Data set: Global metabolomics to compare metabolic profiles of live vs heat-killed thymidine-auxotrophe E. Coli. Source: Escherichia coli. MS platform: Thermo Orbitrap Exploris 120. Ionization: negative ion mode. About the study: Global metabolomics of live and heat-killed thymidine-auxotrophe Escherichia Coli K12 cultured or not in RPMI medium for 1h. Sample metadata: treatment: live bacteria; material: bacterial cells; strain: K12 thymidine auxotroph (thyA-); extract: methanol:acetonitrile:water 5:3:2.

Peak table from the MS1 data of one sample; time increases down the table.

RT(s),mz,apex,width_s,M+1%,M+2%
110,412.998,1.5e5,2,-,-
110,305.161,1.4e5,5,-,-
110,521.119,1.3e5,4,-,-
110,262.096,9.7e4,2,-,-
110,261.098,7.3e4,4,-,-
110,197.118,7.0e4,9,-,-
110,343.125,6.4e4,5,-,-
110,425.130,5.8e4,3,-,-
110,159.066,5.2e4,6,-,-
110,167.837,6.1e5,7,-,-
110,169.834,5.2e5,5,-,-
110,135.045,2.7e5,3,-,-
110,351.052,1.6e5,5,-,-
110,222.067,1.5e5,6,-,-
110,158.871,1.2e5,8,-,-
110,357.014,1.1e5,5,-,-
110,321.156,8.8e4,3,-,-
110,414.995,7.0e4,4,-,-
110,71.271,6.4e4,5,-,-
110,307.065,1.4e5,5,-,-
110,330.974,1.0e5,5,-,-
111,117.929,7.3e5,6,-,-
111,215.092,3.8e5,2,-,-
111,362.970,3.6e5,2,-,-
111,318.980,3.2e5,1,-,-
111,167.834,3.0e5,13,-,-
111,249.153,1.4e5,2,-,-
111,164.839,9.7e4,1,-,-
111,192.856,9.2e4,9,-,-
111,353.049,8.4e4,2,-,-
111,180.957,7.5e4,7,-,-
111,297.036,7.2e4,3,-,-
111,89.941,7.1e4,9,-,-
111,337.009,6.7e4,4,-,-
111,195.906,5.0e4,1,-,-
111,118.927,2.0e5,6,-,-
111,342.999,8.7e4,6,-,-
111,273.171,8.7e4,9,-,-
111,302.099,8.7e4,5,-,-
111,325.148,8.0e4,3,-,-
111,71.014,6.7e4,7,-,-
111,89.024,3.9e5,11,-,-
111,447.134,3.2e5,2,-,-
111,321.081,1.1e5,7,-,-
111,214.833,9.7e4,8,-,-
111,313.129,8.8e4,2,-,-
111,331.176,8.0e4,4,-,-
111,265.093,7.8e4,8,-,-
111,253.108,7.2e4,2,-,-
111,573.291,6.5e4,1,-,-
111,482.261,2.7e5,1,-,-
111,278.153,2.4e5,1,-,-
111,300.135,1.5e5,2,-,-
111,363.202,1.2e5,2,-,-
111,271.119,1.0e5,7,-,-
111,302.132,9.3e4,2,-,-
111,403.234,7.3e4,1,-,-
111,235.979,6.7e4,69,-,-
111,86.025,6.1e4,3,-,-
111,389.182,5.7e4,5,-,-
112,165.041,3.1e5,2,-,-
112,310.164,3.0e5,1,-,-
112,106.041,3.0e5,1,-,-
112,182.989,2.4e5,5,-,-
112,171.832,1.7e5,4,-,-
112,401.916,1.4e5,2,-,-
112,435.203,9.6e4,2,-,-
112,338.060,9.3e4,9,-,-
112,421.187,9.2e4,2,-,-
112,213.056,8.3e4,2,-,-
112,241.039,7.1e4,3,-,-
112,317.037,6.9e4,6,-,-
112,99.926,6.4e4,12,-,-
112,161.046,5.6e4,9,-,-
112,297.065,2.4e5,7,-,-
112,201.113,1.9e5,2,-,-
112,99.045,1.4e5,7,-,-
112,360.065,1.1e5,5,-,-
112,285.101,1.1e5,5,-,-
112,365.939,9.8e4,8,-,-
112,287.114,6.2e4,7,-,-
112,76.970,5.7e4,5,-,-
112,619.261,7.1e5,2,31,-
112,412.967,5.9e5,1,-,-
112,368.977,5.0e5,1,-,-
112,238.098,2.3e5,8,-,-
112,223.798,1.5e5,8,-,-
112,267.160,1.4e5,3,-,-
112,239.094,1.3e5,5,-,-
112,361.062,1.3e5,4,-,-
112,487.255,1.1e5,2,-,-
112,273.134,1.0e5,2,-,-
112,399.919,9.0e4,6,-,-
112,163.076,7.9e4,4,-,-
112,361.187,7.7e4,5,-,-
112,173.829,7.7e4,8,-,-
112,296.085,7.5e4,4,-,-
112,254.093,7.1e4,6,-,-
112,254.097,6.8e4,5,-,-
112,172.958,6.6e4,5,-,-
112,453.235,5.0e4,2,-,-
112,297.120,6.6e5,9,12,-
112,201.150,5.5e5,2,13,-
112,349.073,2.5e5,9,-,-
112,221.801,1.6e5,3,-,-
112,347.047,1.2e5,8,-,-
112,284.108,1.2e5,8,-,-
112,164.839,1.1e5,2,-,-
112,315.145,1.1e5,7,-,-
112,146.966,1.0e5,15,-,-
112,336.021,1.0e5,5,-,-
112,87.045,8.4e4,17,-,-
112,193.087,7.0e4,2,-,-
112,387.202,6.5e4,9,-,-
112,164.929,5.8e4,5,-,-
113,335.021,5.8e5,6,-,-
113,241.145,2.9e5,6,-,-
113,347.171,1.6e5,3,-,-
113,327.164,1.4e5,3,-,-
113,416.980,1.2e5,6,-,-
113,212.835,1.1e5,9,-,-
113,209.103,1.0e5,8,-,-
113,225.150,9.9e4,5,-,-
113,339.164,8.1e4,2,-,-
113,361.150,7.2e4,5,-,-
113,142.020,6.6e4,4,-,-
113,121.944,5.3e4,3,-,-
113,301.129,1.2e5,3,-,-
113,587.308,1.1e5,3,-,-
113,265.142,1.1e5,1,-,-
113,263.129,9.0e4,1,-,-
113,313.166,7.8e4,3,-,-
113,362.040,5.7e4,3,-,-
113,337.018,2.5e5,7,-,-
113,209.155,2.3e5,2,-,-
113,320.190,1.5e5,1,-,-
113,94.981,1.1e5,12,-,-
113,136.863,9.3e4,5,-,-
113,379.197,6.9e4,4,-,-
113,483.100,6.5e4,5,-,-
113,186.122,6.3e4,2,-,-
113,104.954,6.0e4,2,-,-
114,222.121,6.7e5,11,-,-
114,253.093,5.9e5,9,-,-
114,171.832,1.8e5,3,-,-
114,275.072,1.5e5,8,-,-
114,284.103,1.4e5,7,-,-
114,239.129,1.3e5,4,-,-
114,346.049,1.2e5,8,-,-
114,255.822,1.1e5,6,-,-
114,305.033,1.1e5,8,-,-
114,295.137,9.4e4,3,-,-
114,343.159,7.6e4,1,-,-
114,162.931,6.9e4,2,-,-
114,295.086,4.8e5,10,-,-
114,313.115,4.3e5,8,-,-
114,155.071,1.6e5,8,-,-
114,201.906,1.4e5,14,-,-
114,165.019,8.8e4,2,-,-
114,341.179,8.1e4,4,-,-
114,303.181,6.9e4,8,-,-
114,97.328,5.8e4,2,-,-
114,93.824,5.4e4,3,-,-
114,138.020,3.0e5,3,-,-
114,208.109,2.4e5,12,-,-
114,287.223,1.5e5,2,-,-
114,343.071,1.1e5,11,-,-
114,462.964,1.1e5,1,-,-
114,199.805,1.1e5,5,-,-
114,345.155,7.3e4,11,-,-
114,476.979,7.1e4,1,-,-
114,297.083,6.6e4,9,-,-
114,192.856,6.1e4,2,-,-
114,96.922,5.8e4,3,-,-
114,129.092,3.8e5,5,-,-
114,705.298,3.7e5,2,50,-
114,134.865,1.9e5,17,-,-
114,197.808,1.8e5,7,-,-
114,325.203,1.5e5,10,-,-
114,329.197,1.4e5,3,-,-
114,351.217,1.2e5,4,-,-
114,213.124,5.8e4,2,-,-
114,305.179,5.7e4,2,-,-
115,534.985,5.1e5,1,-,-
115,289.070,1.7e5,7,-,-
115,163.096,1.3e5,7,-,-
115,392.977,1.2e5,2,-,-
115,256.192,1.1e5,2,-,-
115,449.130,7.2e4,5,-,-
115,373.063,5.6e4,4,-,-
115,506.990,2.5e5,1,-,-
115,601.323,2.2e5,2,36,-
115,162.842,2.1e5,9,-,-
115,442.994,1.8e5,1,-,-
115,283.137,1.8e5,2,-,-
115,195.811,1.3e5,6,-,-
115,271.155,9.5e4,9,-,-
115,145.027,9.0e4,5,-,-
115,96.020,8.3e4,11,-,-
115,355.231,7.2e4,4,-,-
115,273.075,4.1e5,7,-,-
115,256.846,2.0e5,7,-,-
115,282.207,1.7e5,2,-,-
115,177.092,1.6e5,2,-,-
115,255.160,1.4e5,4,-,-
115,223.125,1.2e5,8,-,-
115,257.819,1.0e5,5,-,-
115,114.936,1.0e5,2,-,-
115,298.119,9.1e4,4,-,-
115,196.134,8.8e4,2,-,-
115,329.234,4.3e5,2,27,-
115,174.887,3.1e5,7,-,-
115,150.002,2.0e5,2,-,-
115,257.133,1.7e5,10,-,-
115,134.866,1.3e5,10,-,-
115,331.176,9.0e4,7,-,-
115,166.835,7.4e4,8,-,-
115,128.035,6.6e4,2,-,-
115,150.887,5.8e4,3,-,-
116,194.987,2.7e5,2,-,-
116,375.275,1.5e5,2,-,-
116,417.230,1.2e5,5,-,-
116,176.884,1.2e5,5,-,-
116,268.801,9.4e4,5,-,-
116,171.832,9.1e4,2,-,-
116,96.970,7.2e4,4,-,-
116,791.334,3.4e5,1,40,-
116,421.018,1.1e5,2,-,-
116,225.150,7.4e4,2,-,-
116,149.945,6.3e4,2,-,-
116,403.216,6.1e4,5,-,-
116,391.197,5.6e4,8,-,-
116,419.021,2.4e5,2,-,-
116,383.044,2.3e5,2,-,-
116,309.153,2.0e5,2,-,-
116,443.066,1.8e5,2,-,-
116,357.108,1.4e5,1,-,-
116,429.050,1.3e5,4,-,-
116,572.104,6.9e4,2,-,-
116,738.629,5.7e4,3,-,-
117,199.134,6.9e5,3,17,-
117,323.107,2.3e5,1,-,-
117,169.087,2.2e5,5,-,-
117,481.257,2.1e5,1,-,-
117,397.078,1.6e5,2,-,-
117,437.071,1.4e5,2,-,-
117,311.186,1.0e5,4,-,-
117,93.824,9.8e4,3,-,-
117,238.913,9.3e4,7,-,-
117,382.131,8.8e4,1,-,-
117,271.148,8.8e4,6,-,-
117,705.425,8.5e4,1,-,-
117,502.112,8.4e4,4,-,-
117,191.859,6.3e4,2,-,-
117,319.177,6.2e4,2,-,-
117,257.176,4.9e5,2,-,-
117,355.112,2.7e5,2,-,-
117,147.019,1.2e5,6,-,-
117,266.147,8.0e4,2,-,-
117,673.420,7.8e4,2,-,-
117,413.070,7.3e4,1,-,-
117,343.231,6.8e4,3,-,-
117,405.268,3.6e5,14,-,-
117,208.105,1.7e5,11,-,-
117,543.445,1.4e5,4,-,-
117,551.198,9.2e4,2,-,-
117,189.861,9.2e4,7,-,-
117,353.216,8.0e4,6,-,-
117,333.211,7.1e4,2,-,-
117,221.082,7.0e4,3,-,-
117,164.840,2.0e5,5,-,-
117,492.127,1.2e5,6,-,-
117,152.035,1.1e5,4,-,-
117,165.092,8.9e4,5,-,-
117,573.104,6.0e4,3,-,-
118,329.153,5.4e5,2,-,-
118,236.105,5.3e5,2,-,-
118,343.213,4.7e5,2,23,-
118,270.208,3.8e5,3,-,-
118,165.056,2.5e5,2,-,-
118,877.371,2.4e5,1,-,-
118,331.150,2.2e5,1,-,-
118,177.095,1.7e5,5,-,-
118,321.174,1.2e5,1,-,-
118,101.061,9.6e4,2,-,-
118,473.220,8.6e4,6,-,-
118,373.187,8.3e4,10,-,-
118,641.091,6.9e4,14,-,-
118,389.292,3.6e5,2,-,-
118,221.155,3.3e5,2,-,-
118,118.927,2.2e5,6,-,-
118,323.169,2.0e5,2,-,-
118,269.176,1.3e5,7,-,-
118,183.012,1.2e5,4,-,-
118,287.186,1.1e5,6,-,-
118,312.117,8.8e4,3,-,-
118,225.796,8.7e4,10,-,-
118,490.130,8.5e4,5,-,-
118,363.185,8.1e4,2,-,-
118,417.156,7.7e4,2,-,-
118,127.897,7.5e4,14,-,-
118,269.212,7.3e4,4,-,-
118,279.164,6.8e5,2,25,-
118,125.900,2.4e5,14,-,-
118,695.351,2.3e5,1,-,-
118,299.081,1.7e5,12,-,-
118,171.832,1.2e5,3,-,-
118,331.249,1.0e5,2,-,-
118,405.286,9.5e4,3,-,-
118,136.863,9.5e4,2,-,-
118,433.263,8.7e4,6,-,-
118,411.094,4.9e5,2,-,-
118,387.287,3.6e5,2,-,-
118,719.441,3.3e5,2,48,-
118,379.156,3.3e5,2,-,-
118,451.087,2.5e5,2,-,-
118,375.309,2.5e5,4,-,-
118,396.146,2.4e5,2,-,-
118,623.344,1.8e5,2,-,-
118,427.086,1.6e5,2,-,-
118,251.114,1.5e5,10,-,-
118,419.247,1.4e5,10,-,-
118,516.956,1.4e5,3,-,-
118,217.854,1.3e5,10,-,-
118,243.124,1.3e5,2,-,-
118,93.824,1.3e5,2,-,-
118,406.271,1.2e5,3,-,-
118,100.934,8.0e4,2,-,-
118,535.402,7.2e4,2,-,-
118,585.528,6.7e4,3,-,-
119,401.302,5.9e5,2,21,-
119,408.269,2.3e5,5,-,-
119,371.084,2.0e5,18,-,-
119,377.258,1.8e5,1,-,-
119,285.171,7.7e4,12,-,-
119,430.215,7.1e4,5,-,-
119,305.216,5.5e5,2,15,-
119,284.223,1.9e5,4,-,-
119,97.328,1.8e5,4,-,-
119,134.897,1.5e5,5,-,-
119,431.177,1.3e5,6,-,-
119,357.086,8.5e4,7,-,-
119,347.226,8.3e4,3,-,-
119,359.171,8.0e4,9,-,-
119,412.173,2.7e5,2,-,-
119,93.824,1.4e5,1,-,-
119,163.080,1.3e5,9,-,-
119,164.929,1.1e5,7,-,-
119,135.945,1.0e5,4,-,-
119,229.181,6.4e5,2,-,-
119,93.001,2.0e5,15,-,-
119,118.933,1.0e5,10,-,-
120,313.239,4.2e5,2,-,-
120,118.927,2.4e5,7,-,-
120,659.342,1.5e5,2,-,-
120,441.102,1.4e5,2,-,-
120,337.184,1.3e5,2,-,-
120,483.273,6.2e5,1,20,-
120,216.854,6.0e5,6,-,-
120,425.110,4.5e5,2,28,-
120,465.102,2.9e5,2,-,-
120,509.289,2.9e5,1,-,-
120,673.358,2.1e5,2,-,-
120,80.002,2.1e5,2,-,-
120,332.174,1.9e5,3,-,-
120,709.366,1.7e5,3,-,-
120,410.162,1.4e5,2,-,-
120,407.187,1.3e5,3,-,-
120,297.047,1.3e5,2,-,-
120,234.820,1.3e5,4,-,-
120,518.953,1.0e5,4,-,-
120,579.088,1.0e5,5,-,-
120,341.252,9.5e4,6,-,-
120,733.457,3.8e5,3,60,-
120,393.172,2.6e5,2,-,-
120,97.328,2.5e5,2,-,-
120,651.376,2.1e5,2,-,-
120,289.054,1.7e5,2,-,-
120,147.947,1.6e5,14,-,-
120,368.164,7.9e4,2,-,-
120,221.067,7.5e4,2,-,-
121,305.067,5.8e5,4,-,-
121,323.190,4.7e5,1,-,-
121,375.309,2.9e5,2,-,-
121,444.142,2.9e5,15,-,-
121,359.120,1.9e5,9,-,-
121,425.071,1.6e5,6,-,-
121,352.071,1.6e5,2,-,-
121,455.276,1.5e5,6,-,-
121,498.130,1.2e5,6,-,-
121,557.096,1.2e5,10,-,-
121,425.240,1.2e5,8,-,-
121,109.016,8.6e4,15,-,-
121,441.253,5.9e5,1,-,-
121,343.041,5.3e5,3,-,-
121,271.192,4.7e5,2,-,-
121,473.403,3.1e5,2,42,-
121,485.279,2.9e5,1,-,-
121,215.051,2.0e5,2,-,-
121,371.226,1.6e5,10,-,-
